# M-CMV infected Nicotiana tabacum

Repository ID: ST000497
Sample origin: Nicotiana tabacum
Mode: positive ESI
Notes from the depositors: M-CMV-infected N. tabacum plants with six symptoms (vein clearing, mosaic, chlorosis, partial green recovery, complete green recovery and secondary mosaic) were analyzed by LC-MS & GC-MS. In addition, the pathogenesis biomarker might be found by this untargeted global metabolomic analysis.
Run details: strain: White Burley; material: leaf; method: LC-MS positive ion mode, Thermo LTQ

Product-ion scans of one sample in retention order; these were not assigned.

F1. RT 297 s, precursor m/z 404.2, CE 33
strong (>30%): 387.2

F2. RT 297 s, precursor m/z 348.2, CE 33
strong (>30%): 212.9
medium (5-30%): 195.1 212.3 295.2 313.1
weak (<5%): 173.1

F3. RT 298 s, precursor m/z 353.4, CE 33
strong (>30%): 325.3 326.2 335.3
medium (5-30%): 235.2 253.3 318.5 324.5 336.4
weak (<5%): 128.9 195.0 317.3 321.5 334.2

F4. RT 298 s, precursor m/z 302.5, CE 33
strong (>30%): 284.5
medium (5-30%): 102.0 106.0 258.3 285.5
weak (<5%): 87.9

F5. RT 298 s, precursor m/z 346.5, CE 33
strong (>30%): 284.4
medium (5-30%): 285.3 328.4
weak (<5%): 329.4

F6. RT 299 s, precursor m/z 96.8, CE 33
strong (>30%): 95.9 96.8

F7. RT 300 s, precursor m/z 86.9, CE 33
strong (>30%): 86.9
weak (<5%): 69.0

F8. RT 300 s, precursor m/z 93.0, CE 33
strong (>30%): 60.9 93.1
weak (<5%): 60.0 78.8

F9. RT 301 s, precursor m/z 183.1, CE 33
strong (>30%): 104.9
medium (5-30%): 105.9 134.0 135.1 149.9 165.1
weak (<5%): 136.1

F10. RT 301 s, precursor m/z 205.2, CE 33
strong (>30%): 170.1 185.9 187.0
medium (5-30%): 169.1 187.9
weak (<5%): 148.9 172.9

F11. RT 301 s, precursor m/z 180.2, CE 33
strong (>30%): 133.0 134.0 163.0
medium (5-30%): 132.0 135.1 151.2 161.0 162.2
weak (<5%): 121.0 123.2 137.0 148.1 180.2

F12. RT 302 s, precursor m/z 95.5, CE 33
strong (>30%): 94.9 95.9
